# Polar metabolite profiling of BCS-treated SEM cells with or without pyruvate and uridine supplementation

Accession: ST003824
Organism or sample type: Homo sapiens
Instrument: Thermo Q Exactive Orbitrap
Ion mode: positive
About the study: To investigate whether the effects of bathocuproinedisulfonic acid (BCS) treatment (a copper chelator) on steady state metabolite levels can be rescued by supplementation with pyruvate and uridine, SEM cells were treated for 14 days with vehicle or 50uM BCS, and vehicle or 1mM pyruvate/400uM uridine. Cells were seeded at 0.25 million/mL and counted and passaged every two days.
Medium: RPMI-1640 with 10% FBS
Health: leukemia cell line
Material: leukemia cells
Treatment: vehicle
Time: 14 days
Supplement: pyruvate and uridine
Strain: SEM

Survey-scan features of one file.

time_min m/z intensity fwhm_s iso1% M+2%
13.62 130.086 8.7e5 17 7 -
13.65 322.075 6.9e6 11 12 2
13.65 137.103 2.0e6 15 - -
13.65 304.065 6.9e5 11 13 -
13.65 665.125 6.1e5 8 27 8
13.65 367.132 5.8e5 8 14 -
13.67 344.057 4.4e6 11 12 2
13.67 360.031 7.1e5 9 14 7
14.09 175.118 3.7e7 22 7 -
14.14 185.127 1.7e7 22 - -
14.14 184.124 8.0e5 22 - -
14.24 88.075 6.4e5 248 - -
16.94 164.103 6.5e5 52 - -
17.41 165.087 1.5e6 34 5 -
17.85 130.957 7.6e5 6 - -
17.87 135.101 7.0e5 763 - -
17.97 130.957 1.8e6 9 - -
17.97 656.797 6.8e5 22 - -
17.97 694.840 6.5e5 22 - -
18.00 252.928 3.0e6 28 - -
18.00 128.958 2.0e6 29 - -
18.00 928.753 1.6e6 21 - -
18.00 780.794 7.9e5 22 - -
18.00 910.717 7.8e5 19 - -
18.00 643.833 6.9e5 21 - -
18.02 234.917 9.1e7 28 3 2
18.02 274.910 8.4e7 26 2 1
18.02 446.844 2.4e7 25 5 -
18.02 486.837 1.6e7 22 6 -
18.02 592.800 5.9e6 21 - -
18.02 698.785 3.8e6 22 12 6
18.02 420.865 3.4e6 22 - -
18.02 782.767 2.7e6 21 - -
18.02 822.788 2.4e6 19 14 -
18.02 128.948 2.0e6 23 - -
18.02 128.957 1.9e6 28 - -
18.02 760.784 1.9e6 19 10 -
18.02 826.733 1.7e6 22 11 -
18.02 844.765 1.6e6 15 10 -
18.02 358.891 1.4e6 25 - -
18.02 541.818 1.1e6 23 - -
18.02 678.760 9.7e5 18 - -
18.02 718.796 9.7e5 21 - -
18.02 833.779 9.3e5 15 16 -
18.02 594.800 9.0e5 16 - -
18.02 128.960 8.9e5 29 - -
18.02 685.821 8.8e5 19 - -
18.02 731.745 8.5e5 15 - -
18.02 553.813 8.5e5 23 - -
18.02 932.699 7.9e5 23 - -
18.02 749.792 7.6e5 21 - -
18.02 583.807 7.5e5 18 - -
18.02 886.758 7.4e5 19 - -
18.02 870.693 6.9e5 22 - -
18.02 610.859 6.1e5 25 - -
18.02 855.757 6.0e5 18 - -
18.02 970.739 5.7e5 16 - -
18.04 318.898 1.3e7 26 4 2
18.04 424.862 1.1e7 25 - -
18.04 508.845 5.6e6 25 7 4
18.04 592.826 5.5e6 22 - -
18.04 570.843 4.7e6 25 8 5
18.04 486.863 4.5e6 25 7 4
18.04 654.825 4.0e6 22 - -
18.04 764.729 2.7e6 21 - -
18.04 632.842 2.4e6 21 10 7
18.04 526.882 2.3e6 25 - -
18.04 548.865 2.2e6 25 10 5
18.04 738.806 2.2e6 22 - -
18.04 716.823 2.1e6 21 11 -
18.04 800.805 1.4e6 16 9 -
18.04 696.813 1.0e6 19 - -
18.04 884.786 1.0e6 18 17 -
18.04 711.749 9.6e5 21 - -
18.04 625.781 9.3e5 19 - -
18.04 634.815 8.8e5 22 - -
18.04 623.823 8.6e5 22 - -
18.04 864.776 8.3e5 15 - -
18.04 968.768 8.3e5 21 - -
18.04 687.795 8.1e5 16 - -
18.04 875.767 7.8e5 15 - -
18.04 791.785 7.8e5 18 - -
18.04 499.826 7.5e5 22 - -
18.04 866.753 7.4e5 19 24 -
18.04 727.815 6.9e5 18 - -
18.04 802.777 6.8e5 18 - -
18.04 128.991 6.1e5 15 - -
18.07 340.880 4.8e7 25 4 2
18.07 676.803 4.3e6 21 8 4
18.07 804.752 2.2e6 22 10 7
18.07 906.770 1.8e6 22 16 -
18.07 612.832 7.2e5 19 - -
18.07 769.803 6.9e5 21 - -
18.07 645.806 6.9e5 22 - -
18.07 939.744 6.2e5 16 - -
18.07 959.748 6.2e5 18 - -
18.07 274.935 5.6e5 26 - -
18.09 128.953 2.7e8 29 1 -
18.09 380.872 3.2e7 25 4 2
18.09 552.810 1.4e7 22 - -
18.09 402.880 9.9e6 25 6 3
18.09 296.917 6.0e6 29 - -
18.09 530.827 5.7e6 23 - -
18.09 464.880 4.4e6 25 9 5
18.09 720.769 3.3e6 21 - -
18.09 354.893 2.5e6 25 - -
18.09 698.759 2.1e6 22 - -
18.09 212.935 1.4e6 29 - -
18.09 605.790 1.2e6 19 - -
18.09 990.751 1.2e6 22 20 -
18.09 954.675 1.1e6 22 16 -
18.09 950.730 1.1e6 22 20 -
18.09 665.816 1.0e6 19 - -
18.09 729.787 8.9e5 19 - -
18.09 667.789 8.2e5 16 - -
18.09 848.710 7.8e5 22 - -
18.09 448.848 7.2e5 21 - -
18.09 550.837 7.0e5 16 - -
18.09 519.838 6.8e5 16 - -
18.09 488.841 6.0e5 18 - -
18.09 157.083 5.6e5 25 - -
18.12 168.946 3.3e7 29 - -
18.12 658.770 6.7e6 22 - -
18.12 314.901 6.0e6 25 2 -
18.12 636.787 5.5e6 22 8 5
18.12 614.805 5.1e6 22 8 4
18.12 742.752 1.5e6 22 - -
18.12 707.804 1.2e6 21 - -
18.12 603.817 9.2e5 18 - -
18.12 561.825 7.8e5 18 - -
18.12 771.775 7.7e5 18 - -
18.12 917.761 7.7e5 18 19 -
18.12 581.835 7.5e5 22 - -
18.12 740.779 6.0e5 18 - -
18.12 813.769 5.9e5 21 - -
18.12 425.866 5.6e5 25 - -
18.14 208.938 8.4e6 28 - -
18.17 130.957 1.9e6 13 - -
18.19 128.914 6.3e5 25 - -
18.29 144.927 9.9e5 6 - -
18.36 74.096 1.1e6 123 - -
18.44 290.883 2.5e6 12 3 7
18.44 356.854 1.2e6 11 - -
18.44 396.846 8.9e5 11 - -
18.46 250.891 3.6e6 11 2 7
18.46 160.901 2.6e6 5 - -
18.46 184.919 1.9e6 12 - -
18.49 144.927 1.5e7 12 1 6
18.49 146.165 5.8e5 375 - -
18.51 266.865 1.7e6 11 2 11
18.51 78.955 1.6e6 17 - -
18.51 306.857 1.0e6 9 - -
18.54 200.893 1.0e6 12 - -
18.57 160.901 1.0e7 8 1 15
18.57 322.830 5.6e5 9 - -
18.59 282.838 1.1e6 14 3 22
18.62 94.929 3.0e6 8 - -
18.62 178.873 1.6e6 8 - -
18.62 216.867 6.5e5 19 - -
18.67 298.812 9.3e5 23 2 29
18.69 176.875 8.0e6 19 1 1
19.14 144.927 1.0e6 39 - -
19.34 128.953 1.1e6 48 - -
19.76 212.095 1.3e6 100 8 -
